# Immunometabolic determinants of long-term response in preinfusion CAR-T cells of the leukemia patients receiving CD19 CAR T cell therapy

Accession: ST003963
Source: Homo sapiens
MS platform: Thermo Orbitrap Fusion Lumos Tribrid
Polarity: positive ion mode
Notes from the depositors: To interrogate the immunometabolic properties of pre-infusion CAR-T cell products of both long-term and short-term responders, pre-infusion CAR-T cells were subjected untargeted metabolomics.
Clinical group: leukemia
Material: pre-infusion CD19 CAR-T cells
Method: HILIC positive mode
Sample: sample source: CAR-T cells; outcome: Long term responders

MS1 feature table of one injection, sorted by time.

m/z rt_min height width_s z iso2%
124.0869 3.72 1.9e6 2 - -
98.0712 3.78 2.8e6 2 - -
124.0869 3.78 1.9e6 2 - -
85.0759 3.81 1.2e6 2 - -
98.0712 3.87 4.4e6 2 - -
124.0869 3.87 2.4e6 3 - -
85.0759 3.87 2.2e6 2 - -
74.0964 3.92 1.2e6 11 - -
98.0712 3.94 2.6e6 2 - -
124.0869 3.94 1.4e6 2 - -
136.0617 4.05 1.7e6 9 - -
98.0712 4.07 5.0e6 3 - -
124.0869 4.07 2.4e6 4 - -
85.0759 4.07 2.0e6 2 - -
782.5690 4.16 4.7e6 13 - -
783.5725 4.19 2.2e6 13 - -
786.5997 4.22 6.1e6 12 - -
98.0712 4.24 4.0e6 3 - -
85.0759 4.24 1.6e6 2 - -
784.5842 4.25 5.6e6 11 1 -
787.6034 4.25 2.7e6 13 1 15
760.5845 4.31 1.2e7 11 1 11
758.5692 4.32 5.8e6 10 1 -
98.0712 4.33 8.1e6 4 - -
124.0869 4.33 3.0e6 3 - -
122.0964 4.35 2.7e6 11 - -
732.5537 4.36 4.1e6 10 1 20
706.5378 4.45 1.4e6 7 - -
186.2217 4.48 2.0e7 23 1 1
146.1176 4.49 1.6e6 12 - -
202.2165 4.51 2.6e7 27 1 -
130.1590 4.62 1.0e7 20 1 -
650.4389 4.62 1.2e6 3 1 9
137.0457 4.72 1.1e7 13 1 -
703.5744 4.75 8.1e6 4 1 11
701.5588 4.76 1.2e6 4 1 -
675.5434 4.78 1.2e6 3 1 -
74.0964 4.81 1.0e7 3 - -
74.0964 4.85 1.2e7 3 1 -
74.0964 4.88 1.2e7 7 1 -
524.3711 4.89 2.8e6 3 1 6
496.3399 4.93 5.5e6 3 1 5
627.5344 4.95 2.2e6 5 1 17
113.1073 5.02 4.9e6 5 1 -
158.1539 5.09 1.4e6 7 1 -
199.0012 5.11 2.1e6 24 1 38
140.0018 5.12 1.4e6 25 - -
181.0285 5.12 1.2e6 27 - -
136.0617 5.13 7.1e6 53 1 -
247.0939 5.13 1.4e6 11 1 -
103.0866 5.16 2.6e6 7 1 -
74.0964 5.17 1.8e7 2 1 -
74.0964 5.20 1.9e7 8 1 -
115.0865 5.26 1.6e6 10 1 -
158.1539 5.35 2.0e6 5 1 -
74.0964 5.39 8.6e6 4 - -
74.0964 5.45 3.5e6 3 - -
137.0457 5.47 2.3e6 8 1 -
115.0865 5.56 1.5e6 13 1 -
713.0666 5.57 3.6e6 11 1 81
711.0696 5.57 3.1e6 11 1 -
717.0606 5.57 1.6e6 10 1 44
709.0725 5.57 1.6e6 10 1 -
104.1070 5.60 4.5e7 3 1 -
105.1101 5.60 2.8e6 8 1 -
208.1161 5.61 2.8e7 6 1 -
104.1070 5.62 4.8e7 8 1 -
118.0862 5.72 5.8e6 15 1 -
233.0544 5.78 2.7e6 3 1 39
121.0841 5.91 1.3e6 3 - -
100.0869 5.93 3.2e6 4 1 -
121.0841 5.96 1.2e7 2 1 -
136.0617 6.06 2.9e6 3 - -
121.0841 6.07 7.4e7 8 1 -
104.0575 6.07 7.9e6 8 1 -
122.0873 6.07 5.8e6 8 1 -
211.0535 6.07 5.5e6 11 - -
119.0685 6.07 2.6e6 8 1 -
118.0651 6.07 1.9e6 8 - -
120.0808 6.07 1.5e6 7 - -
132.0524 6.07 1.4e6 7 1 -
167.0897 6.08 1.5e8 8 1 -
166.0866 6.08 3.2e6 8 - -
150.0631 6.08 1.3e6 8 1 -
132.1018 6.14 2.2e6 6 - -
167.1628 6.15 1.7e7 12 - -
199.0012 6.15 1.2e6 17 - -
118.0862 6.18 1.1e7 9 1 -
132.1018 6.18 2.7e6 5 - -
167.0486 6.18 2.4e6 5 1 5
113.1073 6.18 1.6e6 32 - -
168.1661 6.18 1.2e6 12 1 -
74.0964 6.20 2.3e6 30 - -
136.0617 6.21 3.6e6 51 - -
218.1387 6.24 1.5e6 10 - -
132.1018 6.25 1.6e6 3 - -
104.9923 6.28 1.7e6 7 - -
189.0049 6.30 3.0e6 3 1 -
333.0385 6.31 2.7e6 3 1 -
355.0204 6.31 2.3e6 3 1 -
311.0567 6.31 2.0e6 3 1 -
167.0228 6.32 7.2e6 5 1 1
341.0829 6.33 1.5e6 6 1 -
363.0649 6.33 1.4e6 7 1 -
385.0468 6.33 1.1e6 7 1 -
197.0492 6.36 9.9e6 4 - -
118.0862 6.36 7.4e6 16 - -
132.1018 6.36 2.3e6 6 1 -
349.1272 6.36 1.8e6 4 - -
219.0312 6.37 2.5e6 7 - -
140.0681 6.37 2.0e6 7 1 -
359.1246 6.37 1.8e6 10 - -
371.1092 6.37 1.6e6 4 1 7
265.1118 6.38 6.1e6 3 1 5
205.0682 6.38 1.9e6 5 1 -
122.0713 6.38 1.5e6 3 1 -
153.1135 6.42 3.1e6 4 1 -
104.9923 6.42 3.0e6 6 1 -
186.9955 6.42 2.2e6 5 1 -
268.9984 6.42 1.1e6 5 1 10
188.0918 6.48 7.4e6 12 - -
300.9465 6.52 1.2e6 3 - -
156.0421 6.53 5.2e6 8 1 7
228.9973 6.53 1.1e6 6 - -
316.9204 6.54 1.1e7 7 1 22
112.8956 6.55 3.6e6 7 - -
414.8975 6.56 4.8e6 6 1 29
308.8500 6.56 2.9e6 5 1 55
512.8742 6.56 2.9e6 6 1 39
332.8944 6.57 1.4e8 4 1 29
234.9173 6.57 1.4e8 5 1 22
136.9401 6.57 1.1e8 5 1 15
430.8713 6.57 2.7e7 4 1 36
528.8483 6.57 2.5e7 4 1 44
626.8252 6.57 1.5e7 4 1 48
336.8903 6.57 4.2e6 4 1 4
724.8020 6.57 3.5e6 4 1 60
238.9134 6.57 2.3e6 5 - -
532.8449 6.57 2.2e6 4 1 10
610.8512 6.57 2.1e6 5 1 41
630.8221 6.57 1.7e6 4 1 16
434.8679 6.57 1.3e6 4 - -
218.9433 6.61 8.3e6 8 - -
220.9414 6.61 1.2e6 8 - -
195.0531 6.62 1.1e6 3 - -
157.0971 6.67 1.9e6 6 1 -
113.1072 6.72 1.9e6 8 - -
199.0012 6.73 1.3e6 14 1 -
204.1229 6.74 9.4e6 7 1 1
80.1309 6.75 4.0e6 3 - -
113.1072 6.76 2.0e6 11 - -
74.0964 6.78 2.0e6 19 - -
131.1178 6.82 1.3e6 7 - -
80.1310 6.82 2.2e7 3 1 -
112.0869 6.82 4.4e6 6 - -
118.0862 6.82 3.0e6 18 - -
80.1309 6.83 2.3e7 3 1 -
126.1364 6.84 5.8e7 5 1 1
188.0918 6.84 3.8e6 16 - -
80.1309 6.85 2.7e7 2 1 -
80.1309 6.87 1.8e7 4 - -
116.0706 6.88 1.9e7 5 1 -
131.1178 6.89 3.3e6 4 1 -
305.0844 6.89 2.1e6 5 1 -
148.0039 6.89 1.6e6 4 - -
126.0220 6.90 8.8e6 3 1 4
112.0869 6.90 7.2e6 2 1 2
95.0603 6.90 2.7e6 5 1 -
316.9825 6.90 1.6e6 3 - -
170.1003 6.91 9.3e6 3 1 -
160.0345 6.91 7.0e6 3 1 -
169.9858 6.91 6.7e6 3 - -
334.1066 6.92 5.4e6 3 1 -
324.0408 6.92 4.2e6 2 - -
251.9889 6.92 2.7e6 5 - -
284.9724 6.92 2.3e6 3 - -
140.0681 6.92 1.6e6 3 - -
416.1098 6.92 1.6e6 3 - -
498.1128 6.92 1.5e6 3 - -
252.1034 6.92 1.4e6 3 - -
242.0377 6.92 1.3e6 2 - -
333.9921 6.93 4.4e6 3 - -
415.9951 6.93 2.5e6 3 - -
497.9983 6.93 2.3e6 4 - -
580.0011 6.93 1.8e6 6 - -
580.1157 6.93 1.7e6 3 - -
662.0043 6.93 1.1e6 6 - -
570.0496 6.93 1.1e6 2 - -
572.9662 6.95 1.7e6 6 - -
410.9570 6.95 1.2e6 7 - -
178.2829 6.96 3.8e6 5 - -
490.9635 6.96 2.7e6 6 - -
408.9603 6.96 2.6e6 7 - -
326.9571 6.96 2.0e6 6 - -
269.0304 6.96 1.4e6 8 - -
244.9541 6.97 6.6e6 7 - -
186.9849 6.97 2.9e6 5 - -
186.9875 6.97 2.7e6 8 - -
556.9959 6.97 1.2e6 9 - -
336.9861 6.99 2.0e6 8 - -
202.0887 6.99 1.3e6 7 - -
268.9986 7.00 1.5e9 8 1 1
433.0047 7.00 5.2e8 7 1 2
186.9954 7.00 5.2e8 9 1 1
351.0016 7.00 4.8e8 7 1 2
515.0077 7.00 3.8e8 7 1 3
104.9923 7.00 2.3e8 9 1 1
597.0109 7.00 2.1e8 7 1 4
679.0136 7.00 1.1e8 7 1 5
761.0164 7.00 7.1e7 7 1 5
761.5180 7.00 3.7e6 6 - -
418.9892 7.00 3.3e6 7 - -
679.5153 7.00 2.8e6 6 - -
75.4456 7.00 2.5e6 7 - -
161.0185 7.00 2.3e6 6 - -
246.9511 7.00 2.2e6 7 - -
582.9950 7.00 1.7e6 7 - -
84.5571 7.00 1.7e6 6 - -
664.9981 7.00 1.5e6 6 - -
75.4470 7.00 1.4e6 6 - -
108.2503 7.00 1.2e6 7 - -
254.9829 7.01 7.2e6 8 - -
720.0150 7.01 6.8e6 7 2 -
638.0124 7.01 6.5e6 6 2 -
500.9922 7.01 2.5e6 9 - -
104.9956 7.03 2.0e6 7 - -
666.9869 7.05 1.1e6 11 - -
178.2868 7.06 2.6e6 3 - -
625.9854 7.06 1.4e6 7 - -
748.9890 7.08 1.3e6 5 - -
611.0819 7.14 1.4e6 8 1 -
189.0048 7.16 2.0e6 4 - -
167.0228 7.16 1.9e6 3 - -
271.0082 7.16 1.3e6 3 - -
136.0617 7.17 2.7e6 2 - -
447.0761 7.19 4.7e6 9 1 11
529.0790 7.19 2.3e6 9 1 -
140.0681 7.19 2.1e6 10 - -
74.0964 7.19 1.2e6 6 - -
283.0699 7.21 2.6e7 14 1 5
365.0729 7.21 7.1e6 10 1 5
543.1505 7.23 2.5e6 14 - -
197.0492 7.23 1.5e6 3 - -
74.0964 7.23 1.3e6 2 - -
113.1072 7.23 1.2e6 4 - -
219.0312 7.23 1.1e6 3 - -
131.1178 7.24 1.2e6 13 - -
113.1072 7.29 1.2e6 4 - -
74.0964 7.30 1.5e6 5 - -
239.1061 7.37 1.4e8 6 1 4
261.0880 7.37 1.1e8 4 1 4
499.1866 7.37 1.3e7 4 1 9
477.2047 7.37 5.8e6 4 1 8
297.1592 7.37 5.1e6 5 1 4
521.1685 7.37 3.8e6 7 1 10
737.2850 7.37 1.9e6 4 1 17
117.0658 7.37 1.5e6 4 1 -
131.1178 7.37 1.5e6 8 - -
759.2666 7.37 1.3e6 4 1 15
277.0619 7.37 1.2e6 4 1 11
132.0767 7.59 1.4e6 2 - -
162.1124 7.62 9.7e6 7 - -
242.1153 7.68 1.8e6 11 1 -
132.0767 7.69 3.3e6 6 1 -
365.1054 7.93 7.1e7 7 1 3
335.0949 7.93 1.7e7 25 1 3
363.0902 7.93 3.0e6 7 1 14
330.1397 7.94 1.8e6 28 - -
118.0862 7.95 2.7e6 21 - -
90.0549 7.95 1.2e6 8 1 -
146.1176 7.98 2.2e6 3 - -
360.1504 7.98 1.3e6 7 1 4
74.0964 8.15 2.0e6 71 1 -
258.1101 8.19 1.7e7 8 1 1
280.0921 8.20 1.1e7 7 1 1
147.0765 8.22 1.3e7 7 1 1
130.0499 8.22 8.1e6 7 1 -
84.0444 8.23 1.7e6 7 1 -
191.0404 8.23 1.1e6 7 1 -
133.0607 8.39 1.9e6 6 1 -
216.0631 8.40 3.2e6 7 1 1
238.0452 8.41 3.2e6 7 1 -
260.0271 8.41 1.5e6 7 1 -
392.0343 8.50 2.0e6 9 1 -
131.1178 8.50 1.2e6 4 - -
370.0523 8.52 1.2e7 8 1 -
348.0705 8.54 1.1e8 7 1 2
74.0964 8.54 1.6e6 2 - -
695.1332 8.55 2.6e6 5 1 8
717.1150 8.55 1.4e6 7 1 6
136.0617 8.56 3.2e7 8 1 -
118.0862 8.56 3.5e6 54 - -
266.0885 8.56 2.2e6 8 1 -
333.0866 8.56 1.2e6 5 1 -
247.0939 8.57 2.4e7 8 1 1
349.1174 8.57 3.6e6 7 1 5
170.1651 8.58 2.3e6 5 1 -
189.0871 8.59 6.5e6 7 1 1
325.0433 8.64 6.1e6 5 1 2
347.0252 8.65 3.1e6 6 1 2
206.1023 8.65 1.3e6 7 1 -
252.0197 8.66 1.2e6 23 - -
369.0070 8.67 1.9e6 6 1 -
364.0654 8.67 1.1e6 5 1 -
175.0714 8.68 1.2e6 6 - -
148.0606 8.71 5.0e7 2 - -
131.1178 8.71 1.2e6 13 - -
102.0549 8.72 2.5e6 2 1 -
371.0363 8.72 1.8e6 3 1 -
349.0544 8.73 2.6e6 5 1 2
137.0457 8.73 1.7e6 5 1 -
130.0499 8.74 1.4e7 5 1 1
84.0444 8.74 7.6e6 5 1 -
149.0637 8.74 3.9e6 5 1 -
330.0731 8.74 2.2e6 6 1 4
308.0913 8.78 1.8e7 6 1 4
416.8606 8.81 3.6e6 6 1 3
336.8943 8.81 1.3e6 7 1 -
438.8424 8.82 1.6e6 8 1 4
280.9642 8.83 4.1e6 7 1 3
302.9464 8.83 1.6e6 11 - -
112.0505 8.91 2.9e6 3 1 -
134.0447 8.92 2.1e6 7 1 -
324.0592 8.93 7.8e6 5 1 2
346.0411 8.93 1.9e6 5 1 -
112.0505 8.94 3.3e6 3 1 -
152.0567 8.97 2.1e6 5 1 -
364.0654 8.98 1.5e7 5 1 2
386.0472 8.98 2.9e6 4 1 2
183.0530 9.03 7.2e6 10 1 1
85.0284 9.04 2.1e6 2 1 -
115.0389 9.05 4.4e6 5 1 -
359.1186 9.06 2.7e7 5 1 3
376.1452 9.06 2.7e7 5 1 3
179.0551 9.06 1.4e7 5 1 1
133.0495 9.06 7.3e6 5 1 -
197.0656 9.06 5.6e6 5 1 2
125.0233 9.06 3.4e6 5 1 -
97.0283 9.06 2.4e6 5 1 -
330.1396 9.06 1.6e6 5 1 -
341.1079 9.06 1.5e6 5 1 -
300.1291 9.06 1.3e6 4 1 -
739.2108 9.06 1.2e6 6 1 10
381.1004 9.07 6.0e7 6 1 3
500.1375 9.07 8.6e6 5 1 5
560.0786 9.07 4.4e6 4 1 5
397.0742 9.07 1.2e6 7 - -
130.0974 9.08 1.3e6 2 - -
175.1190 9.10 1.2e7 6 1 -
142.0264 9.12 5.1e6 13 - -
130.0975 9.13 2.1e6 5 1 -
131.1178 9.13 1.2e6 3 - -
608.0889 9.14 2.9e6 4 1 5
147.1129 9.16 1.2e6 7 1 -
447.0677 9.16 3.4e6 4 1 3
112.0505 9.16 2.9e6 3 1 -
246.1562 9.16 1.8e6 4 1 8
324.0593 9.17 3.1e6 4 1 2
346.0412 9.17 1.2e6 4 1 -
131.1178 9.17 1.2e6 4 - -
118.0862 9.22 2.8e6 18 - -
428.0367 9.23 1.8e6 14 1 -
74.0964 9.24 1.2e6 15 - -
277.1031 9.25 2.1e6 4 1 -
131.1179 9.27 1.3e6 9 - -
405.0096 9.28 4.4e6 5 1 3
74.0964 9.30 1.2e6 11 - -
184.0734 9.31 4.9e7 20 1 -
262.0507 9.31 2.4e6 20 - -
206.0552 9.36 1.6e6 22 1 -
118.0862 9.70 2.5e6 11 - -
199.0012 9.72 2.9e6 154 - -
142.0349 9.76 4.4e6 20 1 13
222.0013 9.76 2.2e6 22 - -
203.0066 9.76 1.2e6 22 - -
165.0509 9.77 1.4e7 19 1 15
124.0243 9.77 2.6e6 18 1 14
184.0456 9.77 2.4e6 20 1 -
131.1179 9.87 1.8e6 31 - -
113.1073 9.94 1.5e6 89 - -
118.0862 10.00 2.2e6 9 - -
159.1128 10.47 1.5e6 139 - -
200.9967 10.83 1.2e6 154 - -
122.0964 11.02 1.2e6 34 - -
159.1128 11.11 2.1e6 41 - -
155.9742 11.20 1.8e6 40 - -
158.0125 11.27 1.6e6 20 - -
136.0617 11.28 6.9e6 137 - -
131.1179 11.28 3.6e6 86 - -
159.1128 11.28 2.4e6 14 - -
113.1073 11.28 2.4e6 99 - -
181.0285 11.31 2.9e6 43 1 -
123.0553 11.31 1.5e6 136 1 -
122.0965 11.32 1.3e6 19 - -
115.0865 11.35 1.3e6 182 - -
140.0018 11.36 4.6e6 43 1 -
118.0862 11.36 2.4e6 34 - -
158.0125 11.36 1.7e6 10 - -
200.0231 11.37 1.1e6 39 - -
155.9742 11.49 2.2e6 28 - -
